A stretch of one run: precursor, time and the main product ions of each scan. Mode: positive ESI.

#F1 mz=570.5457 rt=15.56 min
#Product m/z  RelativeIntensity (%)
121.0908  5
123.0052  5
134.9654  9
136.9860  5
148.9688  7
151.0824  4
153.0462  6
207.1060  4
225.1255  49
254.2139  23
272.2370  100
328.3333  16
496.5173  14

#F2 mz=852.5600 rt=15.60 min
#Product m/z  RelativeIntensity (%)
282.9139  100
570.4275  38
592.4510  41
610.4328  8
817.0096  13

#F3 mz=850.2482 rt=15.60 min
#Product m/z  RelativeIntensity (%)
134.9999  7
149.0450  16
150.9184  6
187.8827  8
223.0641  10
225.0420  12
266.9975  11
281.0502  30
283.0182  24
285.0100  32
299.0634  16
311.2956  7
341.0170  37
355.0692  100
359.0294  22
465.4619  7
472.3999  7
515.6662  7

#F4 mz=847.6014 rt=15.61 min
#Product m/z  RelativeIntensity (%)
334.3791  46
369.2465  20
441.1887  23
492.3474  41
495.0508  21
563.1879  54
587.2961  18
665.6955  28
684.8190  29
691.8542  22
773.0440  31
785.8274  22
787.2598  53
802.3722  18
821.8780  31
829.4854  100
830.4493  73
831.0582  19

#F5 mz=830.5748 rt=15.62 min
#Product m/z  RelativeIntensity (%)
402.4791  9
480.5184  9
541.3503  11
570.6289  100
578.2006  9
644.5097  8
645.5152  62
684.3175  23
685.5956  18
699.5542  8
712.5482  9
744.3448  7
771.1303  8
784.6216  15
795.3783  12
812.6025  23
813.4645  14
822.3246  9

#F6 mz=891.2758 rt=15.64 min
#Product m/z  RelativeIntensity (%)
302.9559  70
529.3288  10
545.1945  100
546.1605  19
592.2910  55
593.3834  26
619.2719  40
620.3342  17
666.2976  25
667.1820  12
702.6371  13
793.3428  10
806.2784  14
816.4620  89
817.4667  98
831.4796  26
834.3058  11
873.5399  17

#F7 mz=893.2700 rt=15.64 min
#Product m/z  RelativeIntensity (%)
541.1871  10
571.7538  7
593.2773  7
603.9457  8
607.4150  100
620.0997  10
649.3339  9
655.2958  34
661.3413  10
793.2741  9
821.5037  8
832.7245  9
837.5028  29
857.6627  7
859.6589  8
861.4492  10
875.0260  15
875.6518  14

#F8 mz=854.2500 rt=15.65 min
#Product m/z  RelativeIntensity (%)
283.0086  100
284.0184  29
285.1105  4
355.1191  6
356.0811  9
357.0958  12
358.0491  9
359.1156  5
373.0138  6
570.5762  8
571.5457  29
572.6254  11
592.9040  7
593.5826  27
594.5239  6
611.4837  9
818.2680  15
819.1138  41

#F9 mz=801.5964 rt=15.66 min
#Product m/z  RelativeIntensity (%)
183.9759  16
222.1073  4
523.2901  17
592.3566  5
606.5524  5
607.3831  26
634.4553  14
635.4222  48
636.3991  100
652.4051  20
713.5151  4
714.4990  6
755.6223  9

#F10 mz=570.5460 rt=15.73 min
#Product m/z  RelativeIntensity (%)
121.0274  4
123.0446  7
135.1172  10
137.1336  5
149.1617  5
225.1754  40
272.2962  90
328.3141  13
458.2253  11
496.4715  12
513.2159  23
514.2193  100
515.2268  31
553.4839  6

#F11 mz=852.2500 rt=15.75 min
#Product m/z  RelativeIntensity (%)
283.0187  100
355.0732  13
375.1166  7
387.0950  8
389.3360  6
422.0935  5
434.4284  5
490.4231  6
507.9170  6
570.5487  24
602.5876  6
675.0722  5

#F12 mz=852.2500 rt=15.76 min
#Product m/z  RelativeIntensity (%)
281.0493  11
283.0870  22
355.0209  33
356.0353  18
357.0470  30
371.0690  8
372.9977  7
429.0859  7
431.0464  8
446.0246  7
447.1560  12
505.0955  7
570.4901  15
577.0684  6
579.0693  14
592.6019  22
816.1362  17
817.2047  100

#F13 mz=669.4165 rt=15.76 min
#Product m/z  RelativeIntensity (%)
285.2057  10
342.3345  13
367.2645  23
371.2252  28
419.1231  20
469.3491  12
473.8117  18
493.3798  13
577.3214  12
588.0523  10
609.3726  10
611.3898  77
613.2248  100
622.3378  22
623.7422  11
633.7878  45
651.3976  58
652.2659  38

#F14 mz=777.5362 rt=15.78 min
#Product m/z  RelativeIntensity (%)
120.9660  15
207.9980  100
570.5472  34
592.5287  13

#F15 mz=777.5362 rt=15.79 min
#Product m/z  RelativeIntensity (%)
207.9022  100
461.1927  6
570.4520  85
592.4396  38
610.4502  6
679.4873  34
689.5991  6
690.3992  91

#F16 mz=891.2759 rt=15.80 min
#Product m/z  RelativeIntensity (%)
321.8909  13
493.3005  6
570.6257  19
592.6221  7
619.1360  6
649.2390  17
706.4838  11
793.5388  45
802.5573  9
804.2950  11
805.4533  12
806.6016  6
829.6085  9
831.4460  100
853.5512  9
859.6905  7
872.5690  8
873.4523  30

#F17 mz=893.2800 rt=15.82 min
#Product m/z  RelativeIntensity (%)
458.2435  51
572.5615  36
607.5363  52
621.2371  46
674.3223  66
704.6505  36
710.6969  34
763.4243  37
766.5701  35
773.6613  44
802.6381  42
808.5378  79
820.3649  40
832.5157  88
833.4506  87
835.5876  72
850.2455  37
875.7329  100

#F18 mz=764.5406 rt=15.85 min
#Product m/z  RelativeIntensity (%)
194.9433  100
522.2771  4
570.5301  82
592.5086  100
610.5156  9

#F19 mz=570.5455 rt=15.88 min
#Product m/z  RelativeIntensity (%)
121.0364  5
123.0293  6
135.0513  12
137.1136  6
149.0664  7
151.1012  4
172.1664  4
207.2485  5
225.1763  49
254.3184  24
272.3301  100
273.3106  5
328.4076  17
496.5921  17

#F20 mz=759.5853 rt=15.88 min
#Product m/z  RelativeIntensity (%)
317.2459  10
355.1850  18
503.1986  31
505.2997  21
557.0927  9
570.4629  100
572.6304  49
573.6912  14
574.6076  23
629.3847  21
642.1571  17
671.4156  11
688.9460  20
695.0032  10
701.4224  13
740.6360  11
741.9134  74
742.6965  17

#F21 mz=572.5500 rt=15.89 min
#Product m/z  RelativeIntensity (%)
121.0396  5
123.0197  7
135.0365  13
136.0495  8
137.0593  8
149.0219  8
151.0629  5
225.1557  51
226.1763  38
254.3016  22
255.2856  24
272.2949  94
273.2841  100
274.2933  10
328.2994  13
329.3054  19
497.5281  22
515.5028  6

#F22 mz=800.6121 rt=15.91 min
#Product m/z  RelativeIntensity (%)
231.0477  100
264.2218  6
307.1497  9
484.3295  8
509.2770  9
510.2150  9
511.2185  9
570.5377  71
571.5619  6
592.4517  5
646.5049  9
688.2281  7
712.6093  12
739.3870  6
740.4624  6
773.6318  6
781.6616  6
783.6295  7

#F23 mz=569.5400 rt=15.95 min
#Product m/z  RelativeIntensity (%)
134.9773  12
137.1655  5
149.1720  8
163.1037  4
225.1260  46
254.2557  22
272.2612  100
328.2765  15
496.4816  14

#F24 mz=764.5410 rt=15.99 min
#Product m/z  RelativeIntensity (%)
194.9267  90
522.2601  4
570.4897  78
591.6561  4
592.4822  100
610.5612  9

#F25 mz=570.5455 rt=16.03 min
#Product m/z  RelativeIntensity (%)
120.9744  5
123.0418  5
135.0246  10
137.0281  5
149.0802  5
225.1410  41
226.1742  11
254.2415  22
255.2280  5
272.2539  100
273.2557  20
328.2589  16
329.2792  4
496.4442  12
497.5046  7

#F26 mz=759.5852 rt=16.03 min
#Product m/z  RelativeIntensity (%)
282.0286  16
306.7506  17
320.9974  9
411.3073  8
453.8524  9
469.3148  9
500.2739  14
504.0959  30
505.1616  10
524.2017  9
570.6784  100
611.5838  25
687.5599  9
715.6353  13
725.5325  12
741.5687  14
742.6968  27
759.5820  37

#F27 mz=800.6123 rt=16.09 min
#Product m/z  RelativeIntensity (%)
184.0547  9
511.1254  22
523.2686  8
607.4153  7
636.3849  10
646.4148  11
712.5147  9
713.4560  100
714.4778  11
727.4884  9
741.4664  18
742.4380  4
754.5530  5
782.0603  7
782.8030  7
783.6346  7

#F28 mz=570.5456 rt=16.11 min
#Product m/z  RelativeIntensity (%)
121.0761  5
123.1037  5
135.1464  8
137.0296  6
149.1596  5
225.1747  49
254.2401  25
272.2802  100
328.3141  16
496.5353  16

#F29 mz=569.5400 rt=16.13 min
#Product m/z  RelativeIntensity (%)
120.9699  4
122.9818  6
134.9945  11
137.0852  5
149.0192  7
163.0818  5
207.1202  6
225.1133  52
254.2203  24
271.2518  13
272.2228  100
328.2258  16
496.4262  14

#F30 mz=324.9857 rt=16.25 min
#Product m/z  RelativeIntensity (%)
110.0362  8
123.0036  6
154.9626  8
161.0282  6
180.1296  8
181.1772  8
191.2322  7
205.2415  15
220.2619  13
264.2539  15
265.1584  23
267.1851  38
279.2210  22
282.1566  10
283.2404  12
284.1613  7
306.2525  16
307.1878  100

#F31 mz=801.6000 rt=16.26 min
#Product m/z  RelativeIntensity (%)
183.9696  62
222.0071  15
341.0180  7
366.1219  6
425.1435  6
463.1885  13
464.3205  7
523.2379  61
536.3038  7
592.3022  18
606.3809  17
607.3508  85
608.3662  10
634.3767  12
635.3660  24
636.3512  100
652.3506  53
755.5155  37

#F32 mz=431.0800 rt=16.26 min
#Product m/z  RelativeIntensity (%)
147.0656  12
149.0448  33
149.0623  5
151.0415  13
326.9840  10
341.0170  19
342.0177  17
343.0152  100
359.0286  12
360.0290  11
361.0259  63

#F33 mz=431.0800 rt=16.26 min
#Product m/z  RelativeIntensity (%)
340.9961  17
341.9991  15
342.9705  100
360.9543  14

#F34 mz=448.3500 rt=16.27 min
#Product m/z  RelativeIntensity (%)
141.0527  10
142.0525  5
148.9375  6
289.2404  9
290.1537  14
431.3612  12
432.0432  100

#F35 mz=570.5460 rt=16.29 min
#Product m/z  RelativeIntensity (%)
121.0014  4
123.0994  8
135.0937  12
137.0139  5
149.0611  6
151.0261  4
158.1690  5
163.1877  4
172.1509  5
207.2244  4
225.0960  53
254.2042  30
271.2686  6
272.2081  100
328.2641  16
496.4010  11
553.3949  10

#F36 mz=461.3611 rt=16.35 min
#Product m/z  RelativeIntensity (%)
83.0727  9
85.0559  45
99.1199  46
113.0431  9
141.0105  100
148.9135  9
155.0235  66
289.0890  94
302.9939  70
307.1235  32
321.1910  20

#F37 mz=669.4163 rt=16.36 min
#Product m/z  RelativeIntensity (%)
369.3528  5
515.5852  4
537.2709  6
611.2919  100
613.2732  17
651.4965  15

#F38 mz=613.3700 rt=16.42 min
#Product m/z  RelativeIntensity (%)
444.1807  8
445.1829  10
499.2392  5
500.2427  48
501.2456  100
556.3046  5
557.3083  28

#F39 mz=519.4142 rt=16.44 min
#Product m/z  RelativeIntensity (%)
259.1112  7
267.0972  6
330.2197  7
356.1889  7
389.2723  6
405.0995  7
425.3922  11
431.1924  9
433.9166  9
434.9134  11
445.2878  6
459.0029  19
461.3959  11
477.0522  11
483.4816  13
501.3191  100
502.1883  23
510.9226  9

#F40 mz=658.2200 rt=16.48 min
#Product m/z  RelativeIntensity (%)
163.0604  6
237.0794  100
238.0798  29
239.0759  40
311.0978  5
313.0950  5

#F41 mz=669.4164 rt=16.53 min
#Product m/z  RelativeIntensity (%)
237.1086  11
311.3412  10
339.0975  11
348.0424  12
363.3268  13
365.4350  11
371.0751  10
533.2125  27
557.0882  17
585.1228  9
591.9335  12
609.2853  11
611.3555  89
613.2205  100
625.3233  20
633.5825  20
636.2771  12
651.5418  26

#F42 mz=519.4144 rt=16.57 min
#Product m/z  RelativeIntensity (%)
271.2031  6
301.0605  6
323.2550  6
371.1613  8
378.2099  8
406.9924  7
431.2873  8
435.0213  8
447.2625  9
457.1451  10
459.2101  26
460.5265  11
461.3387  15
477.3058  6
489.0646  7
501.3372  100
502.4359  15
507.6791  8

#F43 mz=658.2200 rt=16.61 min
#Product m/z  RelativeIntensity (%)
163.0605  6
237.0794  100
238.0800  28
239.0757  37
311.0982  5
313.0949  5

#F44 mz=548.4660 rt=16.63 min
#Product m/z  RelativeIntensity (%)
361.3040  12
362.2169  9
379.1160  12
380.2177  19
412.0515  10
461.3158  61
463.1086  20
488.4926  27
489.2534  28
490.3284  33
491.2466  12
493.3022  19
502.4157  11
512.5830  10
513.3128  12
530.3979  100
531.4216  79
540.0221  25

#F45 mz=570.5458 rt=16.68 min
#Product m/z  RelativeIntensity (%)
123.0268  5
134.9809  13
137.1289  5
149.0940  5
151.0219  4
225.1226  45
254.1707  21
272.1967  100
273.2515  4
328.2727  17
371.1672  13
496.4529  11
514.4648  4
552.3301  8
553.4272  42

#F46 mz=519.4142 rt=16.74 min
#Product m/z  RelativeIntensity (%)
239.2128  13
313.2512  8
361.3814  7
375.2897  11
387.2013  10
431.3843  11
434.9753  19
445.1116  16
457.3867  12
459.1889  54
460.3135  9
461.2552  11
477.2510  9
483.3492  10
489.4580  11
501.3959  100
502.3651  23
503.6648  10

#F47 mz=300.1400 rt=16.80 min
#Product m/z  RelativeIntensity (%)
90.0047  25
123.9928  16
127.9575  12
136.1170  28
137.1798  17
156.0421  9
168.1379  20
180.1042  21
240.1903  45
245.0466  30
254.2332  12
266.1502  10
268.2001  11
270.9350  12
272.0755  14
282.1763  95
283.2398  100
283.9795  11

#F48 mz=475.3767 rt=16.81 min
#Product m/z  RelativeIntensity (%)
83.0967  23
85.0571  61
99.0393  87
113.0293  53
141.0454  100
148.9726  32
155.0809  81
167.0301  12
169.0607  33
289.2682  57
303.0872  89
307.2716  87
317.0966  38
321.2211  100
335.2016  62
415.2236  14
419.2119  92
457.3584  35

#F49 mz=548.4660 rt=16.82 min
#Product m/z  RelativeIntensity (%)
90.0281  5
102.9846  24
106.9839  5
109.1006  6
120.9952  100
121.9991  13
122.0622  5
128.9534  8
137.9162  5
138.8983  5
193.0175  8
234.0794  5
244.8461  5
354.6612  5
363.9490  6
385.1805  10
413.0826  5
439.8590  5

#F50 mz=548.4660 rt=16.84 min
#Product m/z  RelativeIntensity (%)
193.0049  23
210.9209  14
289.2033  34
290.2393  40
361.2044  34
362.2390  41
379.2366  52
380.2383  100
385.2348  17
461.3939  25
463.1233  26
488.3940  46
489.2414  18
490.2787  25
491.4299  17
513.3569  21
530.3309  80
531.3085  80

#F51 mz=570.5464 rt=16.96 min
#Product m/z  RelativeIntensity (%)
121.1177  4
123.0378  5
135.0032  10
137.0252  5
149.1826  7
163.0634  5
172.1778  5
207.2170  8
225.1809  45
254.2939  26
271.3418  4
272.3026  100
328.3587  17
371.2125  10
496.5072  11
514.4016  6
552.3517  4
553.3849  35

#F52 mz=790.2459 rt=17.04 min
#Product m/z  RelativeIntensity (%)
149.0448  16
184.0734  13
207.0309  4
221.0827  4
223.0635  15
225.0426  8
237.0792  71
266.9978  18
281.0511  41
285.0098  26
299.0615  28
341.0172  50
355.0698  100
359.0279  34
371.1016  8
415.0370  8
429.0883  14
729.4518  4

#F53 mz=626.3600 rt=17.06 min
#Product m/z  RelativeIntensity (%)
102.9846  29
180.9623  13
226.9500  100
254.9444  6
272.9548  8

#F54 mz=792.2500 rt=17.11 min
#Product m/z  RelativeIntensity (%)
184.0563  27
281.0370  24
355.1565  12
373.1396  16
429.0981  20
430.1295  15
431.0364  31
445.2029  13
447.1111  15
502.2159  16
503.1108  30
504.1084  20
505.0933  73
521.1571  15
742.3167  30
743.1304  100
757.0807  39
774.6454  15

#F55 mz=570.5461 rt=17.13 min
#Product m/z  RelativeIntensity (%)
121.0171  5
123.0084  8
134.9189  12
137.0085  7
149.0726  8
158.0987  6
207.2200  5
225.1104  56
254.1933  30
271.2075  7
272.2121  100
273.1920  6
299.1949  6
328.3014  16
371.1683  15
496.4846  14
552.2462  10
553.3436  42

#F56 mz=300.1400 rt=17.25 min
#Product m/z  RelativeIntensity (%)
108.9972  14
122.9590  22
155.1704  21
162.8934  27
164.8996  26
167.9694  14
176.9429  23
195.1001  21
197.0052  12
208.8269  12
227.0946  11
239.9662  53
240.9417  21
258.2314  17
264.1606  58
265.0540  20
282.1445  100
283.0983  70

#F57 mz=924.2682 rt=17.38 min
#Product m/z  RelativeIntensity (%)
147.0659  4
149.0446  20
213.0666  4
221.0837  8
223.0633  11
225.0426  13
266.9979  25
281.0506  38
285.0093  35
299.0615  20
341.0173  51
355.0694  100
359.0280  32
371.0984  4
429.0882  11
780.1513  4

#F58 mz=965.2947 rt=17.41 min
#Product m/z  RelativeIntensity (%)
580.0165  10
649.3463  11
723.3766  10
803.5372  14
828.5508  20
829.5267  18
879.7115  100
880.5389  34
902.3906  17
904.7283  13
907.5256  16
909.4554  11
920.8739  13
929.5972  12
946.2175  11
947.5738  77
948.7030  28
956.7020  11

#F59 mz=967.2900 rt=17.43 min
#Product m/z  RelativeIntensity (%)
271.2638  16
431.0310  13
527.4235  39
573.3377  18
625.3704  25
697.0674  34
705.3623  30
733.4722  23
783.5140  34
803.1297  16
881.9392  90
893.4991  63
910.1775  70
930.7836  29
931.4860  20
942.9305  14
949.8266  100
950.6920  24

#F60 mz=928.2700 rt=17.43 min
#Product m/z  RelativeIntensity (%)
343.1008  9
355.1084  13
356.1032  15
357.0332  26
357.9925  8
371.1913  6
373.1122  13
374.0387  6
429.0298  16
430.0502  19
431.0395  36
432.0763  13
433.0137  15
447.1240  8
448.0508  6
504.9153  6
891.7556  16
893.0461  100

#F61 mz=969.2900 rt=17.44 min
#Product m/z  RelativeIntensity (%)
239.2522  51
628.3085  36
640.4510  38
671.0790  56
747.8018  37
856.0240  36
858.8077  52
865.4888  35
880.6172  49
882.2155  40
883.9469  100
884.8818  51
892.6124  35
905.3155  53
912.6216  37
932.6824  59
951.0093  58
951.6704  53

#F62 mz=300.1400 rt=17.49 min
#Product m/z  RelativeIntensity (%)
114.0944  7
139.0266  2
166.0832  2
168.0559  8
169.1912  2
180.1909  3
187.1176  2
231.8440  1
239.1228  3
240.1167  5
241.1143  2
245.1464  8
248.1063  3
258.2010  3
264.1489  5
282.2092  17
283.1668  30
300.1382  100

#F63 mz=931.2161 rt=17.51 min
#Product m/z  RelativeIntensity (%)
286.9000  1
433.1342  1
845.6007  1
846.4449  1
870.6383  1
871.5453  1
895.6560  1
896.2946  1
913.0181  2
913.9109  1
931.2169  100

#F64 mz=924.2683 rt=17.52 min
#Product m/z  RelativeIntensity (%)
126.1084  6
149.0441  15
222.0152  8
223.0643  11
225.0431  17
266.9981  18
270.2637  7
281.0508  29
285.0092  31
299.0624  19
341.0173  43
355.0691  100
359.0280  36
415.0447  8
429.0828  9
644.5128  7
646.6800  6
828.9741  7

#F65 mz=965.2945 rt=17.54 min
#Product m/z  RelativeIntensity (%)
538.3451  39
660.3742  44
705.5143  65
745.1282  70
788.7440  38
804.8595  39
828.7864  87
841.2458  43
854.1521  48
879.5571  72
880.6841  87
905.4041  63
907.9115  100
918.1746  74
923.3818  37
929.9575  48
947.6777  63
953.3644  42

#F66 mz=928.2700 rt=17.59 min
#Product m/z  RelativeIntensity (%)
340.9987  15
342.9612  12
355.1011  14
355.9764  8
357.0910  17
371.0532  10
429.0814  18
430.0602  27
431.0883  20
432.0705  21
433.0593  12
448.0172  9
627.3107  9
843.1048  21
891.7654  10
893.0353  100
909.7288  17
910.6647  43

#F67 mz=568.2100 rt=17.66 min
#Product m/z  RelativeIntensity (%)
237.0791  100
238.0797  32
239.0756  55

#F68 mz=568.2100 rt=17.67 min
#Product m/z  RelativeIntensity (%)
236.9787  100
237.9789  38
238.9988  69
310.9482  10
312.0799  6
313.0341  12
373.0981  5
387.0610  7
447.1209  10
461.1049  4
549.5034  7
550.4527  6
551.3629  11

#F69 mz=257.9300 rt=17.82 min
#Product m/z  RelativeIntensity (%)
98.0382  5
114.0555  4
169.1155  12
170.0133  8
187.1951  10
198.2458  14
201.2343  4
215.1408  12
216.0569  4
216.8351  4
218.0839  4
222.0690  9
223.0347  17
226.8854  5
239.2961  26
240.2985  51
241.1898  100

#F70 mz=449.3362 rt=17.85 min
#Product m/z  RelativeIntensity (%)
123.0394  10
291.1761  6
309.2462  7
321.2238  5
361.2531  20
362.4107  5
364.0536  6
364.9711  12
367.1586  8
375.1803  7
389.1174  30
391.2162  11
405.1288  6
413.2127  8
417.3626  9
431.3064  100
432.2260  15
440.2455  16

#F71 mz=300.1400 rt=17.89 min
#Product m/z  RelativeIntensity (%)
114.0527  6
128.0548  3
128.9956  3
145.0472  3
165.0734  3
168.0764  4
184.2097  3
204.1100  6
223.2045  3
239.1783  3
240.1089  15
241.0309  11
245.1048  3
255.1771  3
272.2195  6
282.1031  24
283.1965  57
300.1443  100

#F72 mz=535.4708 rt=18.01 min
#Product m/z  RelativeIntensity (%)
121.0287  8
123.0294  6
135.0825  10
137.1484  4
149.1597  5
151.0519  4
165.1309  3
191.1769  15
209.1356  54
235.2411  6
253.2155  37
265.2972  6
461.4064  8
517.3808  6
527.0380  7
535.4637  100

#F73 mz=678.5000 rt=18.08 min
#Product m/z  RelativeIntensity (%)
535.3827  11
536.4236  14
537.3635  100

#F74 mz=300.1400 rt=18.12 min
#Product m/z  RelativeIntensity (%)
138.1221  20
138.9825  8
162.2011  9
168.0781  15
177.1533  10
218.2628  9
222.2488  13
223.2249  16
241.1844  12
244.9543  22
255.0801  6
256.0247  8
258.1546  5
259.0960  6
273.1746  10
282.1653  74
283.1260  100
283.8838  21

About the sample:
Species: Homo sapiens
Acquired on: LTQ Velos ETD
Method: LC-MS/MS lipidomics, positive mode
Clinical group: undiagnosed disease patient or relative
Material: cerebrospinal fluid
Project: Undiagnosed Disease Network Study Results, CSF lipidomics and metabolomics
